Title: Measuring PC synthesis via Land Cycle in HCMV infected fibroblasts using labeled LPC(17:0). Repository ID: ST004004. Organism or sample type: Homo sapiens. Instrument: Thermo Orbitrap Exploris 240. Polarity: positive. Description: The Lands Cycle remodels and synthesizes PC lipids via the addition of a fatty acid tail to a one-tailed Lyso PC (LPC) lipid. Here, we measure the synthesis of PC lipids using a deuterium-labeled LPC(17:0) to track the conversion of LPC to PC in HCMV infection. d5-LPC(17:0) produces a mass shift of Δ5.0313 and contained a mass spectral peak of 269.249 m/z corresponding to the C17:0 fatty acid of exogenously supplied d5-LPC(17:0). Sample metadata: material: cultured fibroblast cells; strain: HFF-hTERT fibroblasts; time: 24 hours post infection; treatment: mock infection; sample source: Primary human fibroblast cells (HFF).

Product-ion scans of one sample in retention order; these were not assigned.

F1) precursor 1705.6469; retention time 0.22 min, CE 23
mzs = [497.0378, 624.5324, 870.7095, 203.7174, 712.9756]
intensities = [100, 89, 83, 79, 74]

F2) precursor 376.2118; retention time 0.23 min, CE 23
mzs = [202.0659, 208.2119, 99.0093, 54.0529, 130.0591]
intensities = [100, 67, 59, 58, 57]

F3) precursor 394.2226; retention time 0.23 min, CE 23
mzs = [202.0894, 250.8962, 119.0646, 243.3503, 101.5562]
intensities = [100, 55, 53, 50, 47]

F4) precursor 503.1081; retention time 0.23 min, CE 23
mzs = [202.0778, 299.0619, 415.0373, 281.0515, 416.0616, 79.8682, 242.8717, 206.9712]
intensities = [100, 58, 56, 21, 18, 18, 18, 17]

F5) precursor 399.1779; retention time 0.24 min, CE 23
mzs = [399.1776, 202.0775, 228.9697, 199.0728, 190.8659, 158.1199, 164.0343]
intensities = [100, 11, 4, 3, 2, 2, 2]

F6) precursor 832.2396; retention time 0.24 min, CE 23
mzs = [355.0706, 202.0779, 299.0620, 281.0525, 221.0841, 239.0951, 415.0360, 494.1931, 489.2361, 110.0991, 424.8386, 168.9000, 175.9782]
intensities = [100, 50, 35, 18, 14, 13, 13, 11, 10, 10, 10, 9, 8]

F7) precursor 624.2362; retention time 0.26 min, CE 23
mzs = [202.0778, 190.8102, 419.8401, 602.2783, 552.1132, 130.1232, 455.2648, 355.3708, 397.1241]
intensities = [100, 20, 19, 18, 18, 17, 16, 16, 16]

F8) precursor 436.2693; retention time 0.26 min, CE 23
mzs = [202.0778, 81.1166, 142.9180, 252.1538]
intensities = [100, 19, 17, 17]

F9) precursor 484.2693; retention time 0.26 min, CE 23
mzs = [202.0776, 484.2754, 313.1150, 179.9676, 82.9255]
intensities = [100, 49, 15, 14, 13]

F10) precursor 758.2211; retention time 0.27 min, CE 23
mzs = [299.0618, 429.0887, 503.1081, 415.0368, 355.0699, 359.0286, 202.0778, 281.0507, 239.0956, 225.0436, 149.0450, 221.0849, 341.0186, 758.2236, 157.8111, 203.0821, 597.2891, 718.1371, 573.4232, 269.1980]
intensities = [100, 61, 59, 45, 41, 38, 37, 31, 21, 16, 15, 11, 9, 8, 6, 6, 6, 6, 5, 5]

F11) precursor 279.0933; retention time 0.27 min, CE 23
mzs = [279.0936, 202.0780, 230.8776, 146.1547]
intensities = [100, 24, 4, 4]

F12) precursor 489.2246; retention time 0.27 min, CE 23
mzs = [489.2251, 303.0458, 305.0009, 114.0597]
intensities = [100, 6, 5, 5]

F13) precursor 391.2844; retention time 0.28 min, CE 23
mzs = [308.0390, 362.3471, 88.9782, 387.7856, 65.9708, 348.9860, 124.9692, 97.0545, 68.8809, 386.1083, 51.9651]
intensities = [100, 93, 83, 78, 78, 76, 74, 73, 73, 73, 72]

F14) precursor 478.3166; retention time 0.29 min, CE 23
mzs = [203.0697, 278.0648, 354.8393, 445.9626, 375.7191, 162.9624, 280.8033]
intensities = [100, 88, 82, 79, 74, 73, 70]

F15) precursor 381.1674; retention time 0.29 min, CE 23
mzs = [381.1673, 203.3786, 110.6730, 81.1645, 67.3159, 205.3428, 86.3896, 252.8117, 147.5523, 155.3108]
intensities = [100, 8, 7, 7, 7, 6, 6, 6, 6, 6]

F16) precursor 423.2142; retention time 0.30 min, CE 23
mzs = [423.2138, 202.0895, 272.1995, 222.8523, 56.0429, 361.9522, 257.9420, 65.0568, 354.7725]
intensities = [100, 10, 6, 5, 5, 5, 5, 5, 5]

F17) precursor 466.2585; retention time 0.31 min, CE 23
mzs = [202.0894, 89.7797, 75.5448, 284.0554, 66.4041, 64.4582, 59.8681, 54.9065, 59.8701, 178.4979, 57.6652]
intensities = [100, 71, 59, 58, 57, 51, 51, 50, 49, 48, 48]

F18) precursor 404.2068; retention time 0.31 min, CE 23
mzs = [70.0543, 257.0700, 73.9077, 181.0886]
intensities = [100, 90, 86, 85]

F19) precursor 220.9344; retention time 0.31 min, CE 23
mzs = [90.9767, 86.8827, 103.8829]
intensities = [100, 29, 25]

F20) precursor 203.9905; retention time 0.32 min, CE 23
mzs = [203.9904, 121.8354, 71.9058, 56.0261]
intensities = [100, 22, 21, 20]

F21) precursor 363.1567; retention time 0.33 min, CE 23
mzs = [363.1559, 233.0549, 187.1878, 331.2585, 203.9255, 262.9011]
intensities = [100, 14, 13, 11, 11, 11]

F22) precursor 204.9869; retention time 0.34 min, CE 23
mzs = [204.9871, 88.9783, 81.0890, 104.9694, 142.1407]
intensities = [100, 24, 13, 12, 12]

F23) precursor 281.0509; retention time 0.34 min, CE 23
mzs = [281.0507, 202.0894, 115.9578, 194.1200, 73.0070]
intensities = [100, 64, 35, 33, 31]

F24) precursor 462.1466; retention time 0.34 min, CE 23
mzs = [203.7932, 78.9783, 150.8653, 345.2507, 71.1037, 333.1946]
intensities = [100, 88, 87, 85, 83, 79]

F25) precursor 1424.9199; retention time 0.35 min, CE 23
mzs = [202.0895, 537.0971, 812.5262, 1163.8574, 437.2035, 430.7581, 734.3591, 401.2593, 250.2256, 166.0950, 682.3833, 283.3426]
intensities = [100, 67, 67, 59, 58, 58, 58, 52, 52, 51, 50, 49]

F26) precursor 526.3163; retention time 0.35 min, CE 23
mzs = [202.0893, 460.7552, 356.1712]
intensities = [100, 52, 52]

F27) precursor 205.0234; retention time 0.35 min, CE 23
mzs = [205.0229, 88.9781, 85.9659, 76.0569, 187.2151]
intensities = [100, 10, 9, 8, 8]

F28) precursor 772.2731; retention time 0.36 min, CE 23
mzs = [202.0892, 228.9637, 381.6820, 683.3160, 114.8932, 125.9603, 206.9046, 96.9183, 199.0679, 94.9786]
intensities = [100, 88, 52, 52, 51, 51, 49, 45, 45, 43]

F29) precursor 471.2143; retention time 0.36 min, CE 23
mzs = [471.2138, 202.0893, 315.3902, 107.8461, 290.9938, 53.9241, 53.9836]
intensities = [100, 35, 21, 19, 18, 17, 16]

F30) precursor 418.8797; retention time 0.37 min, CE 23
mzs = [202.0895, 74.5772, 123.6190, 93.4140, 123.3820, 107.8745, 55.1133, 225.3549, 103.2369, 119.8071, 127.0302]
intensities = [100, 55, 53, 45, 44, 44, 44, 44, 43, 42, 40]

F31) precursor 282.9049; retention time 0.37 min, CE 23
mzs = [176.1615, 160.1991, 83.1175]
intensities = [100, 88, 85]

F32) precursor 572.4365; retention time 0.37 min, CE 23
mzs = [90.0676, 280.2393, 507.1487, 358.3201]
intensities = [100, 97, 92, 81]

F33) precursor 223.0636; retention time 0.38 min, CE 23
mzs = [223.0631, 64.4877, 50.7230, 102.3942, 147.3632, 114.7309, 72.5905, 136.4167, 162.3359, 109.0066]
intensities = [100, 19, 17, 17, 16, 16, 15, 15, 15, 15]

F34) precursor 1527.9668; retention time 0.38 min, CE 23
mzs = [651.0106, 1311.2572, 186.6891, 228.9660, 242.6713, 385.3336, 167.7370, 491.9868, 1022.2010, 150.7773]
intensities = [100, 98, 95, 90, 88, 88, 84, 83, 80, 80]

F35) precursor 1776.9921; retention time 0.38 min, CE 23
mzs = [1758.6298, 708.8466, 703.2298, 182.8417, 561.8526, 758.8878, 259.0772]
intensities = [100, 72, 72, 67, 65, 62, 56]

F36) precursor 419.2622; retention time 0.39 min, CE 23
mzs = [202.0895, 325.9349, 213.2478, 404.9793, 108.0982, 202.9375]
intensities = [100, 87, 73, 67, 59, 58]

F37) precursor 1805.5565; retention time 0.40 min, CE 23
mzs = [1641.8560, 259.5450, 457.5513, 290.2061, 402.8619, 530.9453, 166.8819]
intensities = [100, 86, 84, 84, 82, 82, 76]

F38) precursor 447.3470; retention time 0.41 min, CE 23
mzs = [429.1440, 52.7369, 350.5646, 55.9693, 169.1018, 123.6442, 64.2874]
intensities = [100, 96, 88, 85, 79, 72, 70]

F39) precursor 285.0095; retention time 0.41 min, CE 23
mzs = [156.5927, 277.5656, 99.4882, 50.8522, 61.5080]
intensities = [100, 96, 95, 92, 89]

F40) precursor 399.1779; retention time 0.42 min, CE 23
mzs = [399.1777, 117.9574, 351.9178, 54.0622, 345.2287]
intensities = [100, 2, 2, 2, 2]

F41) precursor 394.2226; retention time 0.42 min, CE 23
mzs = [140.2964, 121.6929, 95.5703, 194.7863, 55.5849, 56.5727]
intensities = [100, 97, 85, 83, 82, 76]

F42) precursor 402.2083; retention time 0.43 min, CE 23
mzs = [127.9614, 68.0589, 144.9771, 103.9415, 55.0098, 366.1357, 118.0182, 64.9900]
intensities = [100, 96, 94, 94, 93, 90, 89, 84]

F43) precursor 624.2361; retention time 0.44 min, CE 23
mzs = [311.7468, 414.4349, 107.9556, 81.1091, 410.8877, 563.2137]
intensities = [100, 92, 91, 89, 87, 84]

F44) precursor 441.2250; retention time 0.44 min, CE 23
mzs = [441.2245, 88.9781, 330.6928, 228.0935, 405.6821, 188.1856, 50.8987]
intensities = [100, 4, 3, 3, 3, 3, 3]

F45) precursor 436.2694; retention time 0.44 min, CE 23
mzs = [202.0894, 210.2959, 108.7124, 198.9006, 137.1977, 296.3990, 83.4984, 174.5528, 75.1972, 56.1924, 61.3862, 70.2484, 53.3440, 103.9063]
intensities = [100, 63, 56, 56, 55, 54, 52, 47, 47, 47, 46, 45, 45, 44]

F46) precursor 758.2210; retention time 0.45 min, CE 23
mzs = [299.0614, 429.0887, 503.1075, 415.0362, 359.0286, 355.0694, 281.0509, 221.0846, 239.0951, 202.0893, 167.0551, 225.0433, 149.0454, 341.0175, 295.1032, 164.9203, 383.7984, 682.8661, 261.9629, 445.4351]
intensities = [100, 62, 45, 44, 40, 39, 36, 20, 19, 12, 11, 9, 8, 8, 8, 6, 6, 5, 5, 5]

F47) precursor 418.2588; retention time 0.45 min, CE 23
mzs = [77.1365, 270.0755, 71.4452, 86.5854, 211.4069, 58.1238, 146.7049, 217.6610, 359.2714, 120.4519, 278.3675, 75.6211, 143.9699, 53.7621]
intensities = [100, 94, 93, 91, 91, 88, 88, 87, 86, 86, 82, 81, 80, 72]

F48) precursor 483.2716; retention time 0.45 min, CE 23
mzs = [202.0894, 100.2958, 55.4217, 370.4477, 351.5675, 57.1418, 234.9788, 64.3601, 241.3212, 65.1959, 176.7205]
intensities = [100, 78, 77, 70, 69, 69, 67, 65, 61, 60, 58]

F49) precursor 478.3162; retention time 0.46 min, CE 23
mzs = [441.5150, 378.7629, 127.9737, 198.0062, 469.1715, 390.1843, 390.7589]
intensities = [100, 95, 94, 90, 88, 87, 80]

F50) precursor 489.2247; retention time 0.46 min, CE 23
mzs = [489.2249, 81.9301, 421.9580, 63.0789]
intensities = [100, 7, 5, 5]

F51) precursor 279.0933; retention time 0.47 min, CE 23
mzs = [279.0932, 188.8941, 136.0655, 63.9222, 208.8811]
intensities = [100, 4, 4, 4, 4]
